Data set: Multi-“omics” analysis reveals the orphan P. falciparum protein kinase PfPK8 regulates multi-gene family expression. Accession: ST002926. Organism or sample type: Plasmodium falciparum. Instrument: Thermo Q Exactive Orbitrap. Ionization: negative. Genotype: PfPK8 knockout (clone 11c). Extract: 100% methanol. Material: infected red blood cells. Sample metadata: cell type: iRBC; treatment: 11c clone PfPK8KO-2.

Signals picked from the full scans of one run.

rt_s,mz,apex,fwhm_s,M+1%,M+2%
7,112.973,6.5e4,8,-,-
18,112.977,2.7e5,4,-,-
22,112.975,1.4e5,10,-,-
40,112.977,2.6e5,41,-,-
48,255.261,4.6e4,29,-,-
51,101.061,1.9e5,97,5,-
58,112.973,8.9e4,34,-,-
59,85.029,5.5e4,67,-,-
67,112.978,2.7e5,12,-,-
78,112.994,2.1e5,19,-,-
78,227.225,4.7e4,50,-,-
81,112.998,1.0e5,21,-,-
89,112.992,1.6e5,18,-,-
93,112.977,2.7e5,19,-,-
104,112.998,1.1e5,8,-,-
111,112.975,1.6e5,5,-,-
121,112.975,1.6e5,16,-,-
123,112.993,2.0e5,19,-,-
133,112.979,1.8e5,7,-,-
134,112.972,7.5e4,11,-,-
138,98.967,5.2e4,126,-,-
147,112.977,3.2e5,4,-,-
147,227.178,5.8e4,49,-,-
148,94.980,1.3e5,19,-,-
150,112.994,2.3e5,6,-,-
150,227.225,5.2e4,40,-,-
153,91.022,6.8e4,123,-,-
154,100.986,2.5e5,76,-,-
154,112.998,9.0e4,15,-,-
155,112.972,5.9e4,14,-,-
172,101.061,1.9e5,49,-,-
172,112.996,1.4e5,11,-,-
173,112.994,3.0e5,37,-,-
173,255.261,5.7e4,16,-,-
181,112.978,2.5e5,7,-,-
189,271.167,4.5e4,49,-,-
194,112.977,2.6e5,23,-,-
203,94.980,1.4e5,48,-,-
206,112.996,1.6e5,7,-,-
208,112.978,2.1e5,8,-,-
210,1033.748,8.4e4,13,67,-
210,1036.768,5.9e4,6,-,-
211,1039.794,9.7e4,5,52,-
211,982.718,6.7e4,7,-,-
211,987.752,5.1e4,11,-,-
212,957.714,6.7e4,8,-,-
213,487.306,4.5e5,20,24,-
213,86.285,6.7e4,3,-,-
213,999.762,6.4e4,8,-,-
213,227.178,4.7e4,30,-,-
214,88.617,6.3e4,4,-,-
215,112.977,2.6e5,7,-,-
215,773.385,1.8e5,6,-,-
215,112.997,1.4e5,6,-,-
215,755.487,1.0e5,15,-,-
216,819.518,3.0e5,12,-,-
216,471.288,9.2e4,9,-,-
216,86.286,9.1e4,5,-,-
216,88.617,8.5e4,10,-,-
216,737.494,8.3e4,6,-,-
216,88.505,7.9e4,13,-,-
217,817.502,1.5e5,12,-,-
217,86.059,1.1e5,8,-,-
217,473.250,1.1e5,4,-,-
217,766.476,1.1e5,8,-,-
217,85.278,9.5e4,8,-,-
217,87.618,7.3e4,4,-,-
217,88.390,5.8e4,6,-,-
218,86.062,3.8e5,15,-,-
218,85.503,3.5e5,12,-,-
218,489.276,2.7e5,9,29,-
218,85.838,2.6e5,12,-,-
218,86.174,2.6e5,19,-,-
218,88.393,2.0e5,10,-,-
218,717.472,1.7e5,7,-,-
218,820.522,1.6e5,8,-,-
218,85.614,1.5e5,8,-,-
218,85.724,1.4e5,13,-,-
218,726.502,1.1e5,18,-,-
218,137.941,1.1e5,8,-,-
218,729.471,1.0e5,6,-,-
218,95.954,6.4e4,5,-,-
219,460.297,4.1e5,13,58,-
219,791.487,2.6e5,10,50,-
219,731.488,2.2e5,12,-,-
219,459.792,2.0e5,11,-,-
219,446.281,1.7e5,4,-,-
219,463.266,1.1e5,11,-,-
219,380.757,1.1e5,16,-,-
219,722.487,1.1e5,10,-,-
220,474.257,2.1e5,8,-,-
220,85.948,2.1e5,17,-,-
220,763.539,2.0e5,9,-,-
220,741.472,2.0e5,10,-,-
220,458.282,1.6e5,6,-,-
220,95.729,7.7e4,6,-,-
220,725.998,7.1e4,9,-,-
221,465.305,4.5e5,14,-,-
221,747.661,3.0e5,7,-,-
221,112.994,2.7e5,6,-,-
221,765.472,2.3e5,12,-,-
221,773.684,2.1e5,5,-,-
221,1038.785,1.6e5,12,-,-
222,459.290,2.7e5,13,-,-
222,1035.764,2.1e5,7,-,-
222,475.265,1.7e5,7,-,-
222,87.170,1.7e5,5,-,-
223,1039.793,2.0e5,14,-,-
223,881.518,1.8e5,10,-,-
223,473.283,1.4e5,13,-,-
223,801.553,1.4e5,11,-,-
223,96.064,8.4e4,16,-,-
224,825.557,2.8e5,23,-,-
224,695.466,2.6e5,13,-,-
224,781.498,2.5e5,11,-,-
224,91.022,2.4e5,5,-,-
224,466.308,1.6e5,7,-,-
224,461.249,1.6e5,11,-,-
224,87.729,7.8e4,9,-,-
224,95.506,7.7e4,7,-,-
224,89.835,7.4e4,13,-,-
224,87.281,7.2e4,5,-,-
224,85.029,6.9e4,149,-,-
225,697.481,3.7e5,10,-,-
225,983.733,3.4e5,10,53,-
225,721.489,3.1e5,14,-,-
225,732.487,1.9e5,6,-,-
225,747.375,1.9e5,6,-,-
225,421.227,1.8e5,7,-,-
225,89.837,1.8e5,9,-,-
225,92.728,1.6e5,9,-,-
225,856.510,9.1e4,7,-,-
225,86.286,8.9e4,10,-,-
225,737.996,7.2e4,10,-,-
225,86.946,6.4e4,7,-,-
226,1013.778,4.3e5,14,51,-
226,1009.747,4.3e5,13,57,-
226,90.061,4.3e5,14,-,-
226,87.394,4.2e5,14,-,-
226,909.552,3.9e5,12,64,-
226,800.550,3.5e5,17,-,-
226,386.761,2.7e5,7,-,-
226,847.536,2.7e5,6,-,-
226,92.840,2.4e5,13,-,-
226,87.170,2.4e5,7,-,-
226,90.173,2.3e5,8,-,-
226,1007.733,2.2e5,6,80,-
226,87.506,2.0e5,9,-,-
226,92.952,1.8e5,10,-,-
226,981.717,1.8e5,10,-,-
226,90.058,1.4e5,15,-,-
226,87.729,1.3e5,8,-,-
226,87.392,1.1e5,14,-,-
226,92.837,8.7e4,15,-,-
226,446.281,8.4e4,7,-,-
226,92.949,6.9e4,11,-,-
226,193.051,5.9e4,8,-,-
227,426.968,3.5e5,11,-,-
227,87.618,3.2e5,15,-,-
227,701.512,3.2e5,17,-,-
227,723.495,2.6e5,14,70,69
227,95.730,2.4e5,12,-,-
227,763.526,2.3e5,9,-,-
227,309.174,2.3e5,8,-,-
227,724.990,1.7e5,7,106,-
227,647.467,1.6e5,14,-,-
227,95.506,1.3e5,8,-,-
227,89.948,8.3e4,10,-,-
227,95.842,7.7e4,13,-,-
227,675.489,6.9e4,7,-,-
228,839.562,3.4e5,15,29,-
228,431.033,3.2e5,23,-,-
228,855.503,2.5e5,8,-,-
228,378.745,2.2e5,10,-,-
228,353.200,1.9e5,5,-,-
229,831.503,4.1e5,12,-,-
229,330.252,3.0e5,11,-,-
229,112.977,2.8e5,4,-,-
229,780.483,2.8e5,10,-,-
229,1037.780,2.3e5,11,-,-
229,669.450,1.9e5,6,-,-
229,696.470,1.9e5,8,-,-
229,96.066,1.8e5,12,-,-
229,339.327,1.8e5,9,-,-
229,144.067,8.8e4,10,-,-
229,95.954,2.9e5,17,-,-
229,850.556,2.4e5,11,29,-
229,327.233,2.2e5,9,-,-
229,645.451,1.6e5,8,-,-
229,313.164,1.6e5,7,-,-
229,87.504,7.6e4,12,-,-
230,674.485,3.8e5,17,-,-
230,300.027,1.2e5,18,-,-
231,91.022,3.2e5,15,-,-
231,309.280,2.6e5,15,-,-
231,406.268,2.1e5,4,-,-
231,357.014,2.0e5,21,-,-
231,331.265,7.4e4,9,-,-
232,281.216,4.3e5,11,-,-
232,248.080,4.2e5,8,26,-
232,112.996,1.5e5,11,-,-
232,87.730,1.2e5,7,-,-
232,250.144,1.0e5,13,-,-
233,301.218,3.8e5,15,-,-
233,317.055,1.9e5,23,-,-
233,225.008,1.1e5,14,-,-
233,369.301,9.7e4,12,-,-
234,241.039,3.7e5,27,-,-
234,313.239,2.6e5,9,-,-
234,866.562,2.6e5,19,-,-
234,791.545,2.4e5,39,-,-
234,311.259,1.9e5,4,-,-
234,506.053,1.7e5,7,-,-
234,325.275,1.7e5,8,-,-
234,185.112,8.8e4,23,-,-
234,268.236,7.8e4,15,-,-
235,312.299,4.1e5,16,-,-
235,295.264,3.4e5,15,-,-
235,306.253,2.2e5,8,-,-
235,432.035,1.8e5,7,-,-
235,251.096,1.8e5,5,-,-
235,369.266,1.0e5,11,-,-
235,465.094,8.4e4,14,-,-
236,341.233,3.4e5,5,-,-
236,355.249,3.1e5,10,-,-
236,505.052,2.8e5,13,-,-
236,497.289,2.1e5,4,-,-
236,339.254,2.0e5,6,-,-
236,284.233,1.5e5,9,-,-
237,299.223,4.3e5,12,-,-
237,510.292,2.3e5,12,-,-
237,307.264,1.7e5,15,-,-
238,390.078,3.5e5,21,-,-
238,89.043,1.7e5,12,-,-
238,168.990,5.8e4,5,-,-
239,299.026,4.3e5,31,-,-
239,463.095,3.3e5,27,-,-
239,327.217,2.7e5,10,-,-
239,374.064,2.2e5,20,-,-
239,325.238,2.0e5,11,-,-
239,167.020,1.9e5,16,-,-
239,277.144,1.7e5,5,-,-
239,659.489,1.6e5,21,-,-
239,758.568,6.5e4,10,-,-
240,373.044,2.9e5,30,-,-
240,281.223,2.7e5,6,-,-
240,635.490,2.3e5,16,-,-
240,489.305,2.0e5,6,-,-
240,353.270,1.3e5,13,-,-
240,131.091,1.2e5,6,-,-
240,165.057,6.4e4,7,-,-
241,447.063,1.9e5,5,-,-
241,91.288,6.5e4,7,-,-
241,375.063,5.3e4,7,-,-
241,299.259,3.0e5,10,-,-
241,311.223,2.8e5,10,-,-
241,300.045,2.7e5,21,-,-
241,355.285,2.4e5,8,-,-
241,225.186,1.9e5,9,-,-
241,464.096,1.7e5,19,-,-
241,277.181,1.4e5,7,-,-
241,374.044,1.3e5,11,-,-
241,311.099,1.1e5,10,-,-
241,105.038,5.7e4,14,-,-
243,313.202,4.1e5,9,-,-
243,285.222,2.1e5,22,-,-
243,1013.777,5.5e4,6,-,-
243,375.042,5.4e4,16,-,-
243,103.040,4.9e4,9,-,-
243,213.186,4.4e5,11,-,-
243,667.551,3.8e5,18,-,-
243,283.193,2.8e5,11,-,-
243,112.994,2.8e5,16,-,-
243,763.514,2.1e5,14,-,-
243,871.591,2.0e5,7,-,-
243,297.207,2.0e5,11,-,-
243,491.091,1.5e5,7,-,-
243,114.056,1.4e5,7,-,-
243,341.197,1.3e5,6,-,-
243,256.200,1.3e5,10,-,-
243,225.150,9.5e4,17,-,-
243,223.052,8.0e4,9,-,-
244,91.022,3.9e5,18,-,-
244,664.524,3.6e5,25,-,-
244,661.505,3.1e5,29,-,-
244,646.614,2.5e5,26,-,-
244,237.081,1.9e5,5,-,-
244,283.206,1.8e5,7,-,-
244,417.072,1.7e5,12,-,-
244,91.288,1.6e5,6,-,-
244,297.084,1.4e5,9,-,-
244,685.506,1.3e5,6,-,-
244,896.603,1.3e5,14,-,-
244,273.208,6.2e4,7,-,-
244,179.057,5.6e4,7,-,-
244,93.844,5.6e4,13,-,-
244,309.172,5.5e4,10,-,-
244,94.067,5.2e4,5,-,-
245,802.562,2.0e5,16,-,-
245,391.075,1.7e5,12,-,-
245,728.524,1.4e5,16,-,-
245,814.527,1.3e5,5,-,-
246,790.536,4.4e5,31,-,-
246,149.009,3.6e5,35,-,-
246,166.040,3.5e5,20,11,-
246,271.228,2.4e5,11,19,-
246,341.269,2.4e5,11,-,-
246,497.335,2.0e5,13,-,-
246,668.555,1.6e5,11,-,-
246,726.511,1.4e5,7,-,-
246,751.548,1.2e5,15,-,-
246,722.514,1.0e5,10,-,-
246,641.526,9.9e4,10,-,-
246,127.077,8.2e4,18,-,-
247,255.255,4.4e5,19,-,-
247,817.544,4.4e5,31,-,-
247,834.590,3.8e5,159,44,-
247,823.587,3.6e5,153,-,-
247,688.492,2.9e5,65,-,-
247,316.059,2.6e5,21,-,-
247,841.544,2.2e5,17,-,-
247,536.505,2.0e5,16,-,-
247,112.976,2.0e5,6,-,-
247,796.565,2.0e5,37,-,-
247,832.572,1.8e5,21,-,-
247,343.053,1.8e5,8,-,-
247,662.509,1.7e5,16,-,-
247,443.248,1.5e5,17,-,-
247,872.599,1.4e5,12,-,-
247,327.181,1.3e5,12,-,-
247,611.489,1.2e5,9,-,-
247,281.213,1.2e5,5,-,-
247,679.507,1.1e5,9,-,-
247,191.137,1.1e5,6,-,-
247,201.150,1.1e5,9,-,-
247,91.174,1.0e5,60,-,-
247,255.072,1.0e5,5,-,-
247,88.286,5.3e4,7,-,-
248,167.038,2.3e5,24,-,-
248,112.994,2.3e5,5,-,-
248,254.076,1.4e5,7,-,-
248,867.560,1.3e5,9,-,-
248,90.953,1.2e5,15,-,-
248,242.057,1.2e5,10,-,-
248,803.565,1.0e5,10,-,-
248,897.607,4.8e4,8,-,-
249,89.024,1.7e5,21,-,-
249,259.192,9.4e4,6,-,-
249,647.619,8.8e4,20,-,-
249,94.067,7.9e4,5,-,-
250,870.586,3.5e5,54,-,-
250,850.613,2.6e5,183,-,-
250,211.134,2.2e5,9,-,-
250,267.160,1.2e5,9,-,-
250,566.553,9.8e4,11,-,-
250,315.254,9.5e4,10,-,-
250,250.145,9.2e4,11,-,-
250,113.061,4.7e4,6,-,-
251,804.581,4.3e5,37,-,-
251,269.176,2.6e5,12,-,-
251,828.573,1.0e5,14,-,-
251,197.118,9.5e4,11,-,-
251,259.155,9.4e4,13,-,-
251,94.291,8.5e4,11,-,-
252,640.524,2.2e5,18,-,-
252,199.098,1.5e5,5,-,-
252,313.166,1.3e5,6,-,-
252,94.067,8.3e4,9,-,-
252,245.176,8.2e4,9,-,-
252,211.145,5.2e4,8,-,-
252,183.139,5.2e4,15,-,-
252,729.531,5.2e4,5,-,-
253,91.177,3.5e5,113,-,-
253,255.161,2.2e5,12,-,-
253,750.545,2.0e5,69,-,-
253,221.049,1.3e5,14,-,-
253,778.564,1.2e5,7,-,-
253,285.065,7.1e4,9,-,-
253,821.657,5.1e4,10,-,-
253,524.299,3.6e5,15,35,-
253,399.250,2.7e5,61,16,-
253,357.301,2.6e5,49,-,-
253,808.572,2.2e5,59,-,-
253,805.582,2.1e5,27,-,-
253,91.289,1.7e5,103,-,-
253,187.134,1.3e5,10,-,-
253,328.258,1.3e5,5,-,-
253,690.505,1.2e5,5,-,-
253,731.543,1.2e5,27,-,-
253,301.202,9.6e4,11,-,-
253,401.291,8.2e4,19,-,-
253,1013.777,4.7e4,5,-,-
254,255.204,4.0e5,16,10,23
254,283.231,4.0e5,18,25,-
254,255.269,2.7e5,12,12,-
254,283.306,2.3e5,5,-,-
254,163.123,2.2e5,13,-,-
254,239.034,8.4e4,12,-,-
254,228.169,8.3e4,6,-,-
254,227.129,7.5e4,5,-,-
